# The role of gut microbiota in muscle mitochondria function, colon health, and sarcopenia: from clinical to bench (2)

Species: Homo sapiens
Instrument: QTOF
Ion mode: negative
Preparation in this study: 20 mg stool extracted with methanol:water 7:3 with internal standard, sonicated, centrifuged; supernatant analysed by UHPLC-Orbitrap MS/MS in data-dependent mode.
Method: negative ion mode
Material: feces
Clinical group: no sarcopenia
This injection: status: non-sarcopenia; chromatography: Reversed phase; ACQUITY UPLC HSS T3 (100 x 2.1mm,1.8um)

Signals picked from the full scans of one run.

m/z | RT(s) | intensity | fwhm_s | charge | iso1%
303.062 | 151 | 3.9e3 | 4 | 1 | 17
144.045 | 153 | 1.7e3 | 5 | - | -
230.996 | 153 | 2.3e3 | 5 | - | -
291.899 | 153 | 2.2e3 | 4 | - | -
293.896 | 153 | 1.3e3 | 3 | - | -
123.045 | 154 | 1.2e4 | 3 | 1 | 8
121.029 | 154 | 3.7e3 | 4 | - | -
129.056 | 155 | 1.3e4 | 4 | 1 | 5
365.135 | 156 | 2.3e3 | 4 | 1 | 23
189.077 | 157 | 4.7e3 | 3 | 1 | 11
143.865 | 158 | 2.9e3 | 99 | - | -
141.868 | 158 | 4.1e3 | 99 | - | -
232.119 | 160 | 1.4e3 | 3 | - | -
286.002 | 160 | 8.1e3 | 4 | 1 | 11
241.108 | 162 | 5.4e3 | 3 | 1 | 12
157.087 | 162 | 1.9e3 | 3 | - | -
169.077 | 162 | 1.4e3 | 5 | - | -
409.150 | 165 | 1.3e4 | 3 | 1 | 18
161.082 | 167 | 1.0e4 | 3 | 1 | 8
305.078 | 168 | 3.5e3 | 4 | - | -
217.003 | 168 | 1.7e3 | 69 | - | -
486.256 | 170 | 1.3e3 | 3 | - | -
224.056 | 170 | 3.4e3 | 3 | 1 | 15
94.030 | 171 | 1.7e3 | 4 | - | -
253.108 | 171 | 1.5e3 | 3 | - | -
221.846 | 172 | 2.5e3 | 53 | - | -
197.808 | 172 | 7.4e3 | 73 | - | -
195.811 | 172 | 6.2e3 | 109 | - | -
199.805 | 172 | 3.7e3 | 108 | - | -
219.847 | 172 | 3.6e3 | 63 | - | -
261.008 | 173 | 1.0e5 | 4 | 1 | 6
305.992 | 173 | 2.8e3 | 5 | 1 | 12
282.989 | 173 | 1.6e3 | 5 | - | -
255.822 | 174 | 2.4e3 | 53 | - | -
257.819 | 174 | 2.3e3 | 58 | - | -
305.033 | 175 | 4.8e3 | 3 | 1 | 12
251.031 | 177 | 1.7e3 | 3 | - | -
269.041 | 177 | 1.4e3 | 3 | - | -
206.046 | 177 | 1.4e5 | 3 | 1 | 6
162.056 | 177 | 2.4e4 | 3 | 1 | 6
160.041 | 177 | 8.8e3 | 3 | 1 | 11
366.887 | 177 | 5.3e3 | 3 | 1 | 11
411.082 | 177 | 2.7e3 | 3 | 1 | 22
147.033 | 177 | 1.9e3 | 3 | - | -
188.036 | 177 | 1.7e3 | 3 | - | -
370.881 | 177 | 1.4e3 | 3 | - | -
139.092 | 182 | 4.9e3 | 3 | 1 | 11
343.923 | 182 | 1.8e3 | 2 | - | -
93.035 | 182 | 1.8e3 | 6 | - | -
345.920 | 182 | 1.5e3 | 2 | - | -
183.083 | 182 | 8.2e4 | 3 | 1 | 6
245.013 | 182 | 4.9e3 | 4 | 1 | 11
137.025 | 182 | 2.6e3 | 6 | - | -
341.874 | 182 | 2.5e3 | 4 | - | -
339.876 | 182 | 2.1e3 | 8 | 1 | 15
305.915 | 183 | 1.2e4 | 5 | 1 | 12
160.842 | 183 | 1.0e4 | 99 | - | -
162.839 | 183 | 8.7e3 | 76 | - | -
341.890 | 183 | 4.0e3 | 5 | 1 | 11
365.139 | 183 | 3.3e3 | 2 | 1 | 17
164.836 | 183 | 2.5e3 | 77 | - | -
182.075 | 183 | 2.1e3 | 2 | - | -
181.051 | 184 | 3.6e5 | 3 | 1 | 7
135.046 | 184 | 1.8e5 | 3 | 1 | 5
363.109 | 184 | 1.9e4 | 2 | 1 | 16
137.061 | 184 | 1.4e4 | 3 | 1 | 8
121.029 | 184 | 1.0e4 | 3 | - | -
109.030 | 184 | 6.4e3 | 3 | 1 | 6
134.038 | 184 | 2.4e3 | 3 | - | -
361.093 | 184 | 2.4e3 | 2 | - | -
317.102 | 184 | 2.2e3 | 2 | 1 | 17
91.056 | 184 | 2.0e3 | 3 | - | -
122.036 | 184 | 1.7e3 | 3 | - | -
217.027 | 184 | 1.5e3 | 4 | - | -
416.019 | 184 | 1.5e3 | 3 | 1 | 35
119.050 | 184 | 1.4e3 | 4 | - | -
179.035 | 184 | 2.7e4 | 4 | 1 | 8
107.051 | 184 | 8.6e3 | 4 | 1 | 6
385.090 | 184 | 3.4e3 | 3 | 1 | 22
203.032 | 184 | 2.1e3 | 4 | - | -
315.098 | 185 | 1.8e3 | 7 | - | -
87.045 | 185 | 8.9e3 | 4 | - | -
307.912 | 185 | 6.4e3 | 6 | 1 | 14
229.098 | 185 | 5.0e3 | 4 | 1 | 16
159.066 | 185 | 2.7e3 | 3 | - | -
274.165 | 186 | 4.1e3 | 3 | 1 | 12
151.040 | 187 | 8.1e3 | 3 | 1 | 9
311.881 | 187 | 2.2e3 | 2 | - | -
313.878 | 187 | 1.9e3 | 2 | - | -
281.139 | 188 | 1.6e3 | 3 | - | -
177.019 | 188 | 1.5e3 | 15 | - | -
303.899 | 190 | 2.5e3 | 8 | 1 | 14
229.098 | 190 | 3.4e3 | 3 | 1 | 16
94.030 | 190 | 1.5e3 | 3 | - | -
383.207 | 192 | 2.1e3 | 3 | 1 | 24
287.104 | 193 | 4.3e3 | 3 | 1 | 15
305.069 | 196 | 6.4e3 | 3 | 1 | 11
381.192 | 197 | 1.5e4 | 3 | 1 | 15
281.139 | 200 | 5.3e4 | 3 | 1 | 12
441.980 | 200 | 2.7e3 | 3 | 1 | 18
317.115 | 200 | 2.5e3 | 3 | - | -
143.865 | 200 | 2.3e3 | 56 | - | -
406.003 | 200 | 1.7e3 | 3 | - | -
227.129 | 200 | 2.0e3 | 4 | - | -
367.212 | 201 | 4.1e3 | 3 | 1 | 20
177.019 | 201 | 1.6e3 | 3 | - | -
377.134 | 202 | 4.1e3 | 3 | 1 | 19
141.868 | 207 | 3.3e3 | 56 | - | -
264.088 | 210 | 1.8e3 | 3 | - | -
295.118 | 211 | 4.7e3 | 3 | 1 | 17
190.051 | 212 | 6.4e3 | 3 | 1 | 12
146.062 | 212 | 3.3e3 | 3 | - | -
239.093 | 212 | 3.7e3 | 3 | - | -
171.066 | 213 | 2.1e3 | 3 | - | -
127.077 | 213 | 2.0e3 | 3 | - | -
225.113 | 213 | 1.8e4 | 3 | 1 | 9
349.978 | 213 | 2.5e3 | 3 | 1 | 18
387.952 | 213 | 2.1e3 | 3 | - | -
385.954 | 213 | 1.9e3 | 4 | - | -
175.098 | 213 | 1.4e3 | 3 | - | -
413.090 | 214 | 4.7e3 | 3 | 1 | 20
209.046 | 214 | 2.0e3 | 10 | - | -
411.075 | 214 | 3.7e3 | 5 | 1 | 19
457.080 | 214 | 2.8e3 | 4 | 1 | 19
119.053 | 219 | 1.7e3 | 21 | - | -
145.087 | 220 | 2.8e3 | 25 | - | -
165.056 | 220 | 3.7e4 | 3 | 1 | 8
333.134 | 220 | 1.1e4 | 3 | 1 | 15
396.129 | 220 | 3.3e3 | 3 | 1 | 19
325.897 | 220 | 2.4e3 | 4 | - | -
327.894 | 220 | 2.1e3 | 4 | - | -
394.113 | 220 | 1.5e3 | 3 | - | -
331.118 | 220 | 1.4e3 | 3 | - | -
227.129 | 222 | 1.6e3 | 3 | - | -
597.181 | 223 | 3.0e3 | 3 | 1 | 27
413.090 | 225 | 2.3e3 | 3 | 1 | 19
468.245 | 225 | 3.6e3 | 3 | 1 | 20
111.082 | 226 | 1.5e3 | 2 | - | -
173.082 | 226 | 1.2e4 | 3 | 1 | 8
539.321 | 227 | 4.1e3 | 3 | 1 | 35
203.002 | 227 | 3.0e3 | 5 | 1 | 12
515.277 | 227 | 2.6e3 | 3 | 1 | 27
542.296 | 227 | 2.3e3 | 3 | 1 | 31
165.056 | 228 | 1.5e3 | 4 | - | -
233.092 | 234 | 1.5e3 | 3 | - | -
217.108 | 234 | 3.4e3 | 3 | - | -
320.077 | 236 | 3.7e3 | 3 | 1 | 16
258.077 | 236 | 2.4e3 | 4 | - | -
256.155 | 236 | 1.4e3 | 10 | - | -
187.007 | 238 | 5.0e4 | 4 | 1 | 5
107.051 | 238 | 6.7e3 | 4 | 1 | 7
209.082 | 238 | 1.7e3 | 3 | - | -
509.202 | 239 | 1.3e3 | 3 | - | -
500.217 | 239 | 3.8e3 | 3 | 1 | 22
318.909 | 240 | 2.3e3 | 4 | - | -
98.067 | 240 | 8.7e4 | 3 | 1 | 4
156.072 | 240 | 6.3e4 | 3 | 1 | 6
112.082 | 240 | 5.7e3 | 4 | 1 | 8
316.913 | 240 | 2.1e3 | 4 | - | -
97.060 | 241 | 2.8e3 | 4 | - | -
155.065 | 241 | 2.0e3 | 3 | - | -
300.123 | 241 | 1.4e3 | 3 | - | -
193.050 | 242 | 1.7e3 | 3 | - | -
274.986 | 242 | 1.5e3 | 5 | - | -
125.874 | 244 | 1.7e3 | 6 | - | -
174.056 | 244 | 1.6e3 | 4 | - | -
130.066 | 244 | 1.6e3 | 3 | - | -
146.061 | 244 | 1.6e3 | 3 | - | -
407.124 | 244 | 1.5e3 | 3 | - | -
204.067 | 245 | 1.0e5 | 3 | 1 | 7
220.061 | 245 | 1.2e4 | 3 | 1 | 10
158.061 | 245 | 7.7e3 | 4 | 1 | 13
144.045 | 245 | 5.4e3 | 4 | 1 | 12
328.931 | 245 | 3.5e3 | 3 | 1 | 15
128.051 | 245 | 2.6e3 | 4 | - | -
249.051 | 245 | 2.1e3 | 4 | 1 | 18
116.051 | 245 | 1.7e3 | 3 | - | -
349.119 | 245 | 1.5e3 | 4 | 1 | 22
421.103 | 245 | 1.4e3 | 3 | 1 | 31
423.119 | 245 | 1.4e3 | 3 | 1 | 35
409.139 | 245 | 1.3e3 | 3 | - | -
567.313 | 246 | 2.1e3 | 2 | 1 | 25
101.061 | 247 | 3.0e4 | 3 | 1 | 5
227.129 | 250 | 1.4e3 | 3 | - | -
367.212 | 250 | 1.4e3 | 3 | - | -
509.201 | 252 | 1.6e3 | 3 | 1 | 31
425.054 | 254 | 7.9e3 | 4 | 1 | 17
423.038 | 254 | 2.7e3 | 5 | 1 | 26
289.905 | 257 | 2.0e3 | 3 | - | -
291.902 | 257 | 1.4e3 | 3 | - | -
165.041 | 257 | 2.3e3 | 3 | - | -
165.072 | 260 | 2.2e4 | 3 | 1 | 7
121.082 | 260 | 1.5e4 | 3 | 1 | 8
157.087 | 260 | 2.0e3 | 31 | - | -
483.096 | 260 | 3.5e3 | 4 | 1 | 23
150.002 | 264 | 2.1e3 | 3 | - | -
235.000 | 265 | 2.2e4 | 3 | 1 | 8
278.990 | 265 | 2.0e4 | 3 | 1 | 11
174.997 | 265 | 4.9e3 | 3 | 1 | 8
245.139 | 265 | 2.2e3 | 3 | - | -
187.098 | 265 | 1.6e4 | 3 | 1 | 8
125.097 | 265 | 1.4e3 | 3 | - | -
335.022 | 267 | 1.8e3 | 5 | - | -
235.139 | 269 | 5.3e3 | 3 | 1 | 14
269.045 | 270 | 2.9e3 | 6 | 1 | 16
121.029 | 270 | 1.5e3 | 4 | - | -
159.102 | 276 | 5.2e3 | 22 | - | -
209.949 | 276 | 1.5e3 | 20 | - | -
297.883 | 276 | 1.4e3 | 4 | - | -
295.886 | 276 | 1.6e3 | 4 | - | -
91.056 | 277 | 7.5e4 | 3 | 1 | 5
135.046 | 277 | 2.9e3 | 3 | - | -
482.303 | 277 | 2.3e3 | 4 | 1 | 29
293.079 | 277 | 1.9e3 | 2 | - | -
217.048 | 277 | 1.4e3 | 4 | - | -
437.053 | 277 | 5.1e3 | 4 | 1 | 18
506.347 | 277 | 1.4e3 | 6 | 1 | 35
435.038 | 278 | 4.1e3 | 4 | 1 | 20
153.092 | 278 | 1.6e3 | 3 | - | -
389.124 | 281 | 3.5e3 | 3 | 1 | 22
315.135 | 282 | 8.8e3 | 3 | 1 | 15
243.124 | 284 | 5.8e3 | 3 | 1 | 12
323.962 | 284 | 2.2e3 | 3 | - | -
199.098 | 284 | 2.4e4 | 3 | 1 | 8
155.108 | 284 | 6.4e3 | 3 | 1 | 7
317.150 | 285 | 1.1e4 | 3 | 1 | 15
380.146 | 285 | 1.9e3 | 3 | 1 | 22
589.302 | 286 | 3.2e4 | 4 | 1 | 25
652.296 | 286 | 3.4e3 | 5 | 1 | 31
687.267 | 286 | 1.4e3 | 5 | 1 | 39
587.287 | 287 | 6.0e4 | 4 | 1 | 25
685.253 | 287 | 2.1e3 | 4 | 1 | 39
339.108 | 287 | 1.6e3 | 4 | - | -
650.281 | 287 | 5.9e3 | 4 | 1 | 35
623.262 | 287 | 1.3e3 | 5 | 1 | 37
417.158 | 288 | 3.0e3 | 3 | 1 | 21
585.270 | 289 | 4.4e3 | 4 | 1 | 34
445.189 | 292 | 1.6e3 | 3 | 1 | 23
387.108 | 294 | 1.4e3 | 3 | 1 | 31
351.017 | 296 | 2.7e3 | 6 | 1 | 25
253.050 | 298 | 1.5e3 | 3 | - | -
271.155 | 299 | 1.7e3 | 3 | - | -
413.199 | 300 | 1.8e3 | 4 | - | -
343.085 | 300 | 2.2e3 | 4 | 1 | 19
255.066 | 301 | 8.5e3 | 3 | 1 | 16
201.113 | 302 | 2.2e3 | 3 | - | -
386.160 | 302 | 1.9e3 | 3 | 1 | 34
409.189 | 304 | 2.4e3 | 3 | 1 | 16
487.236 | 308 | 2.6e3 | 4 | 1 | 24
305.081 | 309 | 3.5e4 | 3 | 1 | 7
219.845 | 310 | 7.1e3 | 125 | - | -
395.209 | 311 | 4.6e3 | 3 | 1 | 15
393.194 | 312 | 5.9e3 | 11 | - | -
213.092 | 312 | 1.7e3 | 3 | - | -
255.822 | 314 | 5.7e3 | 131 | - | -
367.012 | 314 | 2.6e3 | 7 | - | -
381.028 | 314 | 1.4e3 | 6 | - | -
171.103 | 315 | 2.3e3 | 40 | - | -
195.811 | 317 | 9.1e3 | 162 | - | -
221.843 | 317 | 4.4e3 | 115 | - | -
407.279 | 317 | 1.5e3 | 3 | 1 | 24
197.808 | 317 | 9.7e3 | 158 | - | -
307.072 | 318 | 2.8e3 | 4 | 1 | 25
173.118 | 323 | 7.0e3 | 27 | 1 | 11
481.079 | 326 | 2.0e3 | 4 | 1 | 26
451.069 | 326 | 1.4e3 | 4 | - | -
515.267 | 328 | 3.2e3 | 3 | 1 | 26
271.061 | 331 | 2.7e4 | 3 | 1 | 11
433.898 | 331 | 1.9e3 | 3 | 1 | 18
174.997 | 331 | 1.8e3 | 3 | - | -
431.902 | 331 | 1.7e3 | 3 | - | -
380.991 | 334 | 4.2e3 | 14 | 1 | 22
453.048 | 335 | 2.0e3 | 4 | - | -
215.129 | 337 | 1.7e3 | 3 | - | -
369.174 | 338 | 1.1e4 | 3 | 1 | 17
345.227 | 338 | 5.3e3 | 3 | 1 | 17
170.997 | 338 | 3.2e3 | 4 | - | -
299.019 | 338 | 1.4e3 | 19 | - | -
257.819 | 339 | 5.9e3 | 132 | - | -
199.805 | 339 | 4.8e3 | 262 | - | -
396.986 | 339 | 2.1e3 | 21 | 1 | 14
403.269 | 340 | 1.6e3 | 5 | - | -
487.236 | 342 | 1.3e4 | 3 | 1 | 19
269.045 | 342 | 1.7e3 | 4 | - | -
409.189 | 343 | 1.5e3 | 7 | - | -
407.279 | 344 | 4.3e3 | 4 | 1 | 25
204.100 | 345 | 3.0e4 | 3 | 1 | 9
227.129 | 346 | 1.1e4 | 4 | 1 | 10
129.092 | 347 | 1.7e3 | 22 | - | -
242.176 | 347 | 5.1e3 | 3 | 1 | 18
259.816 | 350 | 2.0e3 | 112 | - | -
283.155 | 352 | 1.3e3 | 3 | - | -
329.233 | 352 | 4.6e3 | 4 | 1 | 22
407.279 | 353 | 2.1e3 | 4 | 1 | 24
487.236 | 354 | 6.8e3 | 4 | 1 | 25
257.081 | 359 | 1.4e3 | 4 | - | -
229.144 | 363 | 1.6e4 | 3 | 1 | 10
185.118 | 363 | 2.0e3 | 46 | - | -
187.134 | 364 | 6.3e3 | 27 | - | -
161.036 | 370 | 7.0e3 | 4 | 1 | 9
471.243 | 371 | 3.3e5 | 4 | 1 | 22
493.223 | 371 | 3.1e3 | 5 | 1 | 28
556.218 | 371 | 2.7e3 | 5 | 1 | 32
61.989 | 375 | 5.6e3 | 4 | - | -
357.097 | 375 | 5.2e3 | 3 | 1 | 22
420.093 | 375 | 2.4e3 | 3 | 1 | 25
517.938 | 375 | 1.8e3 | 3 | 1 | 22
393.074 | 376 | 2.0e3 | 3 | 1 | 20
343.045 | 377 | 1.4e4 | 5 | 1 | 14
469.225 | 378 | 7.8e3 | 5 | 1 | 24
737.446 | 382 | 1.7e3 | 3 | 1 | 36
800.441 | 382 | 1.7e3 | 3 | 1 | 47
553.318 | 383 | 1.8e3 | 5 | 1 | 30
487.236 | 384 | 5.7e3 | 4 | 1 | 23
367.157 | 384 | 4.1e3 | 4 | 1 | 20
556.218 | 385 | 1.5e3 | 5 | 1 | 27
471.242 | 385 | 2.6e5 | 4 | 1 | 20
493.223 | 385 | 3.3e3 | 4 | 1 | 26
800.405 | 389 | 4.6e3 | 3 | 1 | 35
797.430 | 389 | 3.8e3 | 3 | 1 | 35
773.386 | 389 | 3.5e3 | 3 | 1 | 36
487.236 | 390 | 4.8e3 | 4 | - | -
143.108 | 393 | 1.9e3 | 33 | - | -
449.054 | 394 | 4.2e3 | 4 | 1 | 21
423.001 | 394 | 3.3e3 | 11 | - | -
397.204 | 396 | 3.1e3 | 4 | 1 | 20
469.226 | 400 | 7.5e3 | 5 | 1 | 23
239.060 | 401 | 9.6e3 | 3 | 1 | 17
437.054 | 401 | 7.6e3 | 8 | 1 | 17
223.028 | 401 | 7.6e3 | 3 | - | -
255.159 | 401 | 2.4e3 | 3 | 1 | 17
497.347 | 401 | 1.9e3 | 3 | 1 | 33
224.028 | 401 | 1.3e3 | 3 | - | -
397.166 | 404 | 2.0e3 | 6 | 1 | 20
375.184 | 404 | 6.4e4 | 4 | 1 | 13
201.149 | 404 | 6.8e3 | 31 | 1 | 12
199.133 | 405 | 2.1e3 | 53 | - | -
399.148 | 408 | 2.0e3 | 5 | 1 | 28
469.225 | 410 | 8.4e3 | 4 | 1 | 26
329.233 | 411 | 6.1e3 | 3 | 1 | 15
217.003 | 415 | 3.5e3 | 219 | - | -
285.077 | 420 | 2.5e4 | 3 | 1 | 12
511.272 | 420 | 1.5e3 | 4 | 1 | 24
556.218 | 420 | 1.3e3 | 9 | 1 | 29
471.242 | 420 | 1.4e5 | 7 | 1 | 18
493.223 | 420 | 2.1e3 | 8 | 1 | 26
257.175 | 422 | 6.8e3 | 3 | 1 | 15
315.253 | 424 | 2.1e3 | 3 | - | -
553.319 | 425 | 4.4e3 | 6 | 1 | 34
327.217 | 427 | 2.4e3 | 3 | 1 | 20
589.301 | 429 | 7.0e3 | 3 | 1 | 33
652.296 | 429 | 2.3e3 | 3 | 1 | 29
591.315 | 429 | 2.1e3 | 4 | 1 | 36
625.277 | 429 | 1.4e3 | 3 | 1 | 48
587.285 | 430 | 2.6e3 | 3 | 1 | 34
153.868 | 430 | 1.4e3 | 5 | - | -
293.175 | 430 | 1.7e3 | 4 | - | -
267.123 | 432 | 2.1e3 | 3 | - | -
389.269 | 433 | 2.7e3 | 3 | 1 | 24
399.220 | 434 | 1.8e3 | 4 | 1 | 20
157.123 | 434 | 2.1e3 | 36 | - | -
225.926 | 436 | 1.9e3 | 193 | - | -
215.165 | 437 | 7.2e3 | 22 | 1 | 13
219.978 | 439 | 2.9e3 | 211 | - | -
213.149 | 440 | 1.6e3 | 59 | - | -
391.285 | 447 | 4.2e3 | 3 | 1 | 24
471.242 | 450 | 1.5e5 | 5 | 1 | 18
391.284 | 453 | 5.6e3 | 3 | 1 | 20
427.261 | 453 | 1.4e3 | 3 | - | -
437.239 | 454 | 5.9e3 | 3 | 1 | 24
61.989 | 454 | 5.9e3 | 4 | - | -
374.243 | 455 | 2.8e3 | 3 | 1 | 22
410.221 | 455 | 2.1e3 | 3 | 1 | 29
434.264 | 455 | 1.3e3 | 3 | 1 | 32
436.335 | 455 | 1.4e3 | 3 | - | -
239.128 | 456 | 1.5e3 | 3 | - | -
222.952 | 456 | 1.4e3 | 182 | - | -
424.246 | 458 | 4.5e3 | 3 | 1 | 35
471.242 | 459 | 1.2e5 | 5 | 1 | 17
389.269 | 459 | 1.3e4 | 3 | 1 | 20
493.223 | 460 | 2.4e3 | 6 | 1 | 30
157.123 | 461 | 3.9e3 | 3 | 1 | 10
473.218 | 464 | 4.1e3 | 2 | 1 | 24
449.172 | 464 | 1.6e3 | 3 | 1 | 24
436.246 | 465 | 3.9e3 | 3 | 1 | 21
436.336 | 465 | 2.3e3 | 3 | - | -
437.340 | 465 | 1.4e3 | 3 | 1 | 21
216.880 | 468 | 1.3e3 | 96 | - | -
438.261 | 468 | 2.1e3 | 4 | 1 | 20
313.238 | 470 | 1.9e3 | 3 | - | -
209.949 | 472 | 8.5e3 | 35 | - | -
210.949 | 473 | 1.3e3 | 35 | - | -
171.139 | 474 | 2.8e3 | 29 | - | -
229.181 | 474 | 4.8e3 | 33 | 1 | 15
227.165 | 475 | 1.4e3 | 46 | - | -
438.262 | 479 | 2.4e4 | 3 | 1 | 15
337.238 | 482 | 1.4e3 | 6 | 1 | 32
438.262 | 489 | 1.9e4 | 3 | 1 | 15
197.906 | 492 | 1.9e3 | 36 | - | -
243.899 | 493 | 8.0e3 | 35 | - | -
